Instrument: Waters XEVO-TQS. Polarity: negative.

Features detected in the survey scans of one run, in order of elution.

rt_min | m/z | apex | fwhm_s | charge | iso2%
6.97 | 353.507 | 5.5e6 | 10 | - | -
6.97 | 352.867 | 4.8e6 | 16 | - | -
6.97 | 353.123 | 3.8e6 | 12 | - | -
6.97 | 175.498 | 3.7e6 | 29 | - | -
6.97 | 245.872 | 3.4e6 | 12 | - | -
6.97 | 176.523 | 3.1e6 | 41 | - | -
6.97 | 245.808 | 2.6e6 | 18 | - | -
6.97 | 121.578 | 2.2e6 | 10 | - | -
7.00 | 230.312 | 7.6e6 | 24 | - | -
7.00 | 230.248 | 6.6e6 | 75 | - | -
7.00 | 159.297 | 3.3e6 | 39 | - | -
7.00 | 175.562 | 2.7e6 | 22 | - | -
7.04 | 236.780 | 8.4e6 | 12 | - | -
7.04 | 276.992 | 3.2e6 | 16 | - | -
7.04 | 121.706 | 2.7e6 | 20 | - | -
7.04 | 246.128 | 2.3e6 | 27 | - | -
7.07 | 134.258 | 5.5e6 | 24 | - | -
7.07 | 322.646 | 2.9e6 | 20 | - | -
7.07 | 276.480 | 2.8e6 | 14 | - | -
7.07 | 245.936 | 2.8e6 | 20 | - | -
7.07 | 160.257 | 2.3e6 | 29 | - | -
7.10 | 136.371 | 8.8e6 | 75 | - | -
7.10 | 276.928 | 3.2e6 | 16 | - | -
7.10 | 276.608 | 2.7e6 | 18 | - | -
7.14 | 137.204 | 5.8e6 | 96 | - | -
7.14 | 176.459 | 4.1e6 | 61 | - | -
7.14 | 177.035 | 3.6e6 | 55 | - | -
7.14 | 278.401 | 3.3e6 | 14 | - | -
7.14 | 322.710 | 2.7e6 | 10 | - | -
7.14 | 322.517 | 2.5e6 | 12 | - | -
7.14 | 454.989 | 2.4e6 | 12 | - | -
7.14 | 138.997 | 1.8e6 | 14 | - | -
7.17 | 133.297 | 4.0e6 | 35 | - | -
7.17 | 225.189 | 3.9e6 | 67 | - | -
7.17 | 122.090 | 2.9e6 | 33 | - | -
7.21 | 121.898 | 2.6e6 | 20 | - | -
7.21 | 112.932 | 2.1e6 | 16 | - | -
7.24 | 297.546 | 3.5e6 | 24 | - | -
7.31 | 176.395 | 2.9e6 | 16 | - | -
7.31 | 257.206 | 2.7e6 | 18 | - | -
7.38 | 137.268 | 3.9e6 | 49 | - | -
7.41 | 279.041 | 3.3e6 | 57 | - | -
7.41 | 233.258 | 3.2e6 | 49 | - | -
7.41 | 190.867 | 2.2e6 | 14 | - | -
7.44 | 236.523 | 5.5e6 | 57 | - | -
7.44 | 236.395 | 4.5e6 | 45 | - | -
7.44 | 279.169 | 2.6e6 | 14 | - | -
7.48 | 236.651 | 7.0e6 | 61 | - | -
7.48 | 237.036 | 5.0e6 | 80 | - | -
7.48 | 235.179 | 4.3e6 | 49 | - | -
7.48 | 324.438 | 3.0e6 | 18 | - | -
7.48 | 259.831 | 2.8e6 | 16 | - | -
7.48 | 312.785 | 2.6e6 | 18 | - | -
7.51 | 234.282 | 8.5e6 | 63 | - | -
7.51 | 259.959 | 2.0e6 | 18 | - | -
7.55 | 313.041 | 3.9e6 | 33 | - | -
7.55 | 312.849 | 2.7e6 | 27 | - | -
7.55 | 322.389 | 2.5e6 | 16 | - | -
7.61 | 122.026 | 3.2e6 | 10 | - | -
7.61 | 183.246 | 2.8e6 | 22 | - | -
7.65 | 179.789 | 3.0e6 | 20 | - | -
7.65 | 327.192 | 2.9e6 | 31 | - | -
7.65 | 179.917 | 2.3e6 | 20 | - | -
7.65 | 280.642 | 2.0e6 | 14 | - | -
7.68 | 259.895 | 2.8e6 | 18 | - | -
7.72 | 231.145 | 5.3e6 | 39 | - | -
7.72 | 236.459 | 4.1e6 | 59 | - | -
7.72 | 276.736 | 3.8e6 | 12 | - | -
7.72 | 310.544 | 3.1e6 | 20 | - | -
7.72 | 283.011 | 2.9e6 | 33 | - | -
7.75 | 236.844 | 5.4e6 | 86 | - | -
7.75 | 312.657 | 3.1e6 | 29 | - | -
7.78 | 230.376 | 7.3e6 | 63 | - | -
7.78 | 236.716 | 7.0e6 | 20 | - | -
7.78 | 135.282 | 5.8e6 | 88 | - | -
7.78 | 327.256 | 3.7e6 | 20 | - | -
7.82 | 231.017 | 9.7e6 | 73 | - | -
7.82 | 230.888 | 9.5e6 | 77 | - | -
7.82 | 231.081 | 8.1e6 | 51 | - | -
7.82 | 132.273 | 7.1e6 | 53 | - | -
7.82 | 257.206 | 6.8e6 | 10 | - | -
7.82 | 236.587 | 6.0e6 | 51 | - | -
7.82 | 322.774 | 5.8e6 | 31 | - | -
7.82 | 322.710 | 5.6e6 | 35 | - | -
7.82 | 324.502 | 5.0e6 | 31 | - | -
7.82 | 324.374 | 4.5e6 | 47 | - | -
7.82 | 327.128 | 4.3e6 | 51 | - | -
7.82 | 324.246 | 4.1e6 | 37 | - | -
7.82 | 324.310 | 3.4e6 | 39 | - | -
7.85 | 236.972 | 5.1e6 | 84 | - | -
7.85 | 237.100 | 4.2e6 | 69 | - | -
7.85 | 236.331 | 4.1e6 | 77 | - | -
7.85 | 340.574 | 3.7e6 | 20 | - | -
7.88 | 232.233 | 9.1e6 | 82 | - | -
7.88 | 312.721 | 3.8e6 | 45 | - | -
7.88 | 62.211 | 3.1e6 | 16 | - | -
7.88 | 313.233 | 2.8e6 | 33 | - | -
7.88 | 157.248 | 2.6e6 | 16 | - | -
7.92 | 377.454 | 5.3e6 | 27 | - | -
7.92 | 377.390 | 5.0e6 | 24 | - | -
7.92 | 312.913 | 4.2e6 | 39 | - | -
7.92 | 377.582 | 3.6e6 | 37 | - | -
7.92 | 313.169 | 3.3e6 | 35 | - | -
7.99 | 225.189 | 5.0e6 | 22 | - | -
7.99 | 236.267 | 4.5e6 | 71 | - | -
7.99 | 377.646 | 3.7e6 | 8 | - | -
7.99 | 347.745 | 3.4e6 | 33 | - | -
7.99 | 182.478 | 3.4e6 | 47 | - | -
7.99 | 212.703 | 3.3e6 | 12 | - | -
8.02 | 376.942 | 5.9e6 | 31 | - | -
8.02 | 377.006 | 5.1e6 | 31 | - | -
8.02 | 327.384 | 3.3e6 | 12 | - | -
8.02 | 213.279 | 3.2e6 | 12 | - | -
8.05 | 377.262 | 6.0e6 | 31 | - | -
8.05 | 376.877 | 5.3e6 | 24 | - | -
8.05 | 377.198 | 5.0e6 | 37 | - | -
8.05 | 347.681 | 4.3e6 | 22 | - | -
8.09 | 403.705 | 7.0e6 | 10 | - | -
8.12 | 249.394 | 6.6e6 | 51 | - | -
8.12 | 226.342 | 5.7e6 | 53 | - | -
8.12 | 249.330 | 4.4e6 | 49 | - | -
8.12 | 345.696 | 3.8e6 | 22 | - | -
8.16 | 233.194 | 4.8e6 | 86 | - | -
8.19 | 179.404 | 5.9e6 | 20 | - | -
8.19 | 276.416 | 4.7e6 | 43 | - | -
8.19 | 279.041 | 4.5e6 | 22 | - | -
8.19 | 324.438 | 3.8e6 | 12 | - | -
8.22 | 247.281 | 7.0e6 | 39 | - | -
8.22 | 278.401 | 5.3e6 | 55 | - | -
8.22 | 278.337 | 4.5e6 | 61 | - | -
8.22 | 174.986 | 4.0e6 | 8 | - | -
8.26 | 179.340 | 9.8e6 | 45 | - | -
8.26 | 182.798 | 7.7e6 | 47 | - | -
8.26 | 178.252 | 6.7e6 | 35 | - | -
8.26 | 234.218 | 5.2e6 | 61 | - | -
8.26 | 276.800 | 5.1e6 | 24 | - | -
8.26 | 160.193 | 4.3e6 | 96 | - | -
8.29 | 392.884 | 7.1e6 | 12 | - | -
8.29 | 182.542 | 5.5e6 | 57 | - | -
8.29 | 187.793 | 4.8e6 | 14 | - | -
8.29 | 212.959 | 4.5e6 | 35 | - | -
8.33 | 146.553 | 9.2e6 | 75 | - | -
8.33 | 164.996 | 5.8e6 | 18 | - | -
8.33 | 183.182 | 4.4e6 | 39 | - | -
8.36 | 164.612 | 5.2e6 | 31 | - | -
8.43 | 253.300 | 9.7e6 | 43 | - | -
8.43 | 225.125 | 9.7e6 | 86 | - | -
8.43 | 347.617 | 9.6e6 | 20 | - | -
8.43 | 258.102 | 9.6e6 | 18 | - | -
8.43 | 160.065 | 9.5e6 | 96 | - | -
8.43 | 226.406 | 9.5e6 | 82 | - | -
8.43 | 278.913 | 9.4e6 | 20 | - | -
8.43 | 278.977 | 9.3e6 | 16 | - | -
8.43 | 227.046 | 8.9e6 | 90 | - | -
8.43 | 227.110 | 8.6e6 | 53 | - | -
8.43 | 230.440 | 8.6e6 | 16 | - | -
8.43 | 347.873 | 7.7e6 | 18 | - | -
8.46 | 158.272 | 9.4e6 | 49 | - | -
8.46 | 156.287 | 9.2e6 | 82 | - | -
8.46 | 278.465 | 7.9e6 | 18 | - | -
8.46 | 276.736 | 7.8e6 | 29 | - | -
8.46 | 159.361 | 7.3e6 | 110 | - | -
8.46 | 164.740 | 6.8e6 | 18 | - | -
8.46 | 393.204 | 6.5e6 | 20 | - | -
8.50 | 160.129 | 7.7e6 | 77 | - | -
8.50 | 276.608 | 7.4e6 | 20 | - | -
8.50 | 393.140 | 7.2e6 | 57 | - | -
8.50 | 183.054 | 7.0e6 | 35 | - | -
8.53 | 159.489 | 9.6e6 | 75 | - | -
8.53 | 182.670 | 7.7e6 | 45 | - | -
8.56 | 159.553 | 9.7e6 | 73 | - | -
8.56 | 340.894 | 9.4e6 | 45 | - | -
8.56 | 247.281 | 7.9e6 | 41 | - | -
8.56 | 164.996 | 6.8e6 | 16 | - | -
8.63 | 298.442 | 9.7e6 | 33 | - | -
8.63 | 410.555 | 7.2e6 | 31 | - | -
8.63 | 392.948 | 6.4e6 | 45 | - | -
8.67 | 424.129 | 9.4e6 | 35 | - | -
8.67 | 226.662 | 9.2e6 | 114 | - | -
8.70 | 135.859 | 9.1e6 | 35 | - | -
8.70 | 119.913 | 6.8e6 | 33 | - | -
8.70 | 805.438 | 5.5e6 | 12 | - | -
8.73 | 341.022 | 9.1e6 | 43 | - | -
8.73 | 340.702 | 8.3e6 | 43 | - | -
8.73 | 182.926 | 7.4e6 | 61 | - | -
8.73 | 164.804 | 7.4e6 | 22 | - | -
8.73 | 264.954 | 7.2e6 | 27 | - | -
8.77 | 341.086 | 9.2e6 | 43 | - | -
8.77 | 126.829 | 9.2e6 | 37 | - | -
8.77 | 256.182 | 6.2e6 | 16 | - | -
8.77 | 395.637 | 6.0e6 | 20 | - | -
8.80 | 396.406 | 9.6e6 | 49 | - | -
8.80 | 424.257 | 8.7e6 | 49 | - | -
8.80 | 265.338 | 7.1e6 | 16 | - | -
8.80 | 120.105 | 6.1e6 | 33 | - | -
8.84 | 182.734 | 9.4e6 | 63 | - | -
8.84 | 340.638 | 9.3e6 | 47 | - | -
8.84 | 127.149 | 7.9e6 | 29 | - | -
8.84 | 423.937 | 7.8e6 | 31 | - | -
8.84 | 424.193 | 7.6e6 | 47 | - | -
8.84 | 179.340 | 7.3e6 | 20 | - | -
8.84 | 393.012 | 7.3e6 | 27 | - | -
8.84 | 424.449 | 7.2e6 | 20 | - | -
8.87 | 409.659 | 9.2e6 | 37 | - | -
8.87 | 249.906 | 8.8e6 | 88 | - | -
8.87 | 135.987 | 8.3e6 | 41 | - | -
8.87 | 264.826 | 7.7e6 | 33 | - | -
8.87 | 135.667 | 7.3e6 | 37 | - | -
8.90 | 126.893 | 9.7e6 | 35 | - | -
8.90 | 249.458 | 8.0e6 | 65 | - | -
8.90 | 250.034 | 7.9e6 | 82 | - | -
8.90 | 182.990 | 7.2e6 | 27 | - | -
8.90 | 183.182 | 7.2e6 | 27 | - | -
8.94 | 249.650 | 9.7e6 | 80 | - | -
8.94 | 341.214 | 9.6e6 | 45 | - | -
8.94 | 341.342 | 8.9e6 | 43 | - | -
8.94 | 126.637 | 8.8e6 | 41 | - | -
8.94 | 135.795 | 8.7e6 | 39 | - | -
8.94 | 126.573 | 8.5e6 | 33 | - | -
8.94 | 249.586 | 8.4e6 | 82 | - | -
8.94 | 396.470 | 8.4e6 | 39 | - | -
8.94 | 120.169 | 7.1e6 | 16 | - | -
8.94 | 805.566 | 6.5e6 | 22 | - | -
8.97 | 136.115 | 8.8e6 | 29 | - | -
8.97 | 249.394 | 8.4e6 | 22 | - | -
8.97 | 119.785 | 7.9e6 | 24 | - | -
9.01 | 313.425 | 9.8e6 | 49 | - | -
9.01 | 159.617 | 9.7e6 | 104 | - | -
9.01 | 424.001 | 9.2e6 | 20 | - | -
9.01 | 424.385 | 7.7e6 | 29 | - | -
9.01 | 136.051 | 7.1e6 | 29 | - | -
9.01 | 119.849 | 7.1e6 | 33 | - | -
9.01 | 250.162 | 6.8e6 | 14 | - | -
9.01 | 396.534 | 6.5e6 | 45 | - | -
9.01 | 182.670 | 6.4e6 | 24 | - | -
9.01 | 136.243 | 6.4e6 | 31 | - | -
9.01 | 397.110 | 6.1e6 | 14 | - | -
9.04 | 249.714 | 9.6e6 | 73 | - | -
9.04 | 327.512 | 9.3e6 | 41 | - | -
9.04 | 249.842 | 9.3e6 | 75 | - | -
9.04 | 127.021 | 8.7e6 | 43 | - | -
9.04 | 135.731 | 8.2e6 | 35 | - | -
9.04 | 395.701 | 7.9e6 | 49 | - | -
9.04 | 341.406 | 7.9e6 | 47 | - | -
9.04 | 126.509 | 7.5e6 | 22 | - | -
9.04 | 340.766 | 7.4e6 | 45 | - | -
9.04 | 183.054 | 6.7e6 | 27 | - | -
9.04 | 313.553 | 6.6e6 | 18 | - | -
9.04 | 182.606 | 6.2e6 | 22 | - | -
9.07 | 698.975 | 9.7e6 | 14 | - | -
9.07 | 135.923 | 9.6e6 | 37 | - | -
9.07 | 249.522 | 8.6e6 | 80 | - | -
9.07 | 136.179 | 8.0e6 | 27 | - | -
9.07 | 423.809 | 7.4e6 | 29 | - | -
9.07 | 119.977 | 7.4e6 | 35 | - | -
9.07 | 135.539 | 7.0e6 | 12 | - | -
9.11 | 700.384 | 9.2e6 | 10 | - | -
9.11 | 699.935 | 9.1e6 | 12 | - | -
9.11 | 699.871 | 8.9e6 | 12 | - | -
9.11 | 340.958 | 8.9e6 | 47 | - | -
9.11 | 700.576 | 8.8e6 | 10 | - | -
9.11 | 699.999 | 8.3e6 | 10 | - | -
9.11 | 700.640 | 6.3e6 | 12 | - | -
9.14 | 700.255 | 9.1e6 | 12 | - | -
9.14 | 700.704 | 7.2e6 | 10 | - | -
9.14 | 700.512 | 6.9e6 | 14 | - | -
9.14 | 160.193 | 5.1e6 | 20 | - | -
9.24 | 223.781 | 8.9e6 | 10 | - | -
9.24 | 223.589 | 8.7e6 | 8 | - | -
9.24 | 223.845 | 7.8e6 | 12 | - | -
9.24 | 221.604 | 7.4e6 | 12 | - | -
9.24 | 258.102 | 6.9e6 | 14 | - | -
9.24 | 221.732 | 6.8e6 | 6 | - | -
9.24 | 221.796 | 6.5e6 | 14 | - | -
9.24 | 221.988 | 6.4e6 | 8 | - | -
9.24 | 221.924 | 5.9e6 | 10 | - | -
9.24 | 258.167 | 5.7e6 | 12 | - | -
9.28 | 258.038 | 7.7e6 | 16 | - | -
9.28 | 254.068 | 6.7e6 | 16 | - | -
9.28 | 158.272 | 6.7e6 | 12 | - | -
9.31 | 257.270 | 8.6e6 | 14 | - | -
9.31 | 278.529 | 7.0e6 | 10 | - | -
9.31 | 137.139 | 6.9e6 | 12 | - | -
9.31 | 278.401 | 6.7e6 | 8 | - | -
9.31 | 253.300 | 6.6e6 | 12 | - | -
9.31 | 255.221 | 6.5e6 | 24 | - | -
9.31 | 136.371 | 6.4e6 | 18 | - | -
9.31 | 278.913 | 6.3e6 | 8 | - | -
9.31 | 278.785 | 6.0e6 | 12 | - | -
9.31 | 278.657 | 5.8e6 | 16 | - | -
9.31 | 135.282 | 5.7e6 | 8 | - | -
9.31 | 278.721 | 5.7e6 | 8 | - | -
9.31 | 276.736 | 5.6e6 | 16 | - | -
9.31 | 137.204 | 5.5e6 | 10 | - | -
9.31 | 276.800 | 5.3e6 | 10 | - | -
9.31 | 256.182 | 5.1e6 | 10 | - | -
9.31 | 132.273 | 5.1e6 | 10 | - | -
9.31 | 278.465 | 4.8e6 | 10 | - | -
9.31 | 278.593 | 4.3e6 | 10 | - | -
9.31 | 278.337 | 3.9e6 | 8 | - | -
9.35 | 236.716 | 9.6e6 | 10 | - | -
9.35 | 234.218 | 9.1e6 | 12 | - | -
9.35 | 257.334 | 8.5e6 | 18 | - | -
9.35 | 231.145 | 8.5e6 | 12 | - | -
9.35 | 304.397 | 6.7e6 | 6 | - | -
9.35 | 146.425 | 5.9e6 | 18 | - | -
9.35 | 259.831 | 5.6e6 | 12 | - | -
9.35 | 259.639 | 5.2e6 | 8 | - | -
9.35 | 161.474 | 5.0e6 | 10 | - | -
9.35 | 259.447 | 4.9e6 | 8 | - | -
9.35 | 235.243 | 4.6e6 | 12 | - | -
9.35 | 259.895 | 4.2e6 | 10 | - | -
9.35 | 260.023 | 4.2e6 | 8 | - | -
9.35 | 324.438 | 3.7e6 | 10 | - | -
9.35 | 259.511 | 3.6e6 | 8 | - | -
9.35 | 98.523 | 3.5e6 | 8 | - | -
9.35 | 259.575 | 3.4e6 | 8 | - | -
9.35 | 322.646 | 3.2e6 | 8 | - | -
9.35 | 259.383 | 3.0e6 | 8 | - | -
9.38 | 190.867 | 7.7e6 | 8 | - | -
9.38 | 191.059 | 7.7e6 | 10 | - | -
9.38 | 190.931 | 7.3e6 | 8 | - | -
9.38 | 190.739 | 7.0e6 | 10 | - | -
9.38 | 190.675 | 6.5e6 | 10 | - | -
9.38 | 161.666 | 6.2e6 | 8 | - | -
9.38 | 190.547 | 6.2e6 | 8 | - | -
9.38 | 190.483 | 6.0e6 | 6 | - | -
9.38 | 233.258 | 4.9e6 | 10 | - | -
9.38 | 190.419 | 4.9e6 | 8 | - | -
9.38 | 259.703 | 4.5e6 | 10 | - | -
9.38 | 161.922 | 4.5e6 | 10 | - | -
9.38 | 161.730 | 4.4e6 | 10 | - | -
9.38 | 161.794 | 4.3e6 | 12 | - | -
9.38 | 161.538 | 3.9e6 | 10 | - | -
9.38 | 162.050 | 3.2e6 | 12 | - | -
9.38 | 161.410 | 3.1e6 | 10 | - | -
9.41 | 161.986 | 5.5e6 | 8 | - | -
9.41 | 162.114 | 5.4e6 | 8 | - | -
9.41 | 161.602 | 4.9e6 | 8 | - | -
9.41 | 330.649 | 4.8e6 | 8 | - | -
9.41 | 332.378 | 4.7e6 | 8 | - | -
9.41 | 334.747 | 3.2e6 | 10 | - | -
9.41 | 161.346 | 3.1e6 | 8 | - | -
9.45 | 332.442 | 4.9e6 | 10 | - | -
9.45 | 334.555 | 3.6e6 | 8 | - | -
9.52 | 61.571 | 3.9e6 | 29 | - | -
9.52 | 203.674 | 2.9e6 | 8 | - | -
9.52 | 124.011 | 2.5e6 | 6 | - | -
9.52 | 227.046 | 2.2e6 | 6 | - | -
9.52 | 207.644 | 1.6e6 | 18 | - | -
9.52 | 169.222 | 1.5e6 | 8 | - | -
9.52 | 205.595 | 1.5e6 | 12 | - | -
9.52 | 126.061 | 1.4e6 | 16 | - | -
9.55 | 62.147 | 6.0e6 | 12 | - | -
9.55 | 62.211 | 4.2e6 | 18 | - | -
9.55 | 61.507 | 3.7e6 | 16 | - | -
9.55 | 61.186 | 1.7e6 | 8 | - | -
9.55 | 125.997 | 1.2e6 | 14 | - | -
9.58 | 60.802 | 2.3e6 | 10 | - | -
9.58 | 60.674 | 1.5e6 | 12 | - | -
9.62 | 61.443 | 2.4e6 | 27 | - | -
9.69 | 339.357 | 1.2e6 | 8 | - | -
9.69 | 672.919 | 8.4e5 | 14 | - | -
9.72 | 339.229 | 1.6e6 | 20 | - | -
9.86 | 78.862 | 1.8e6 | 12 | - | -
9.86 | 78.990 | 1.3e6 | 12 | - | -
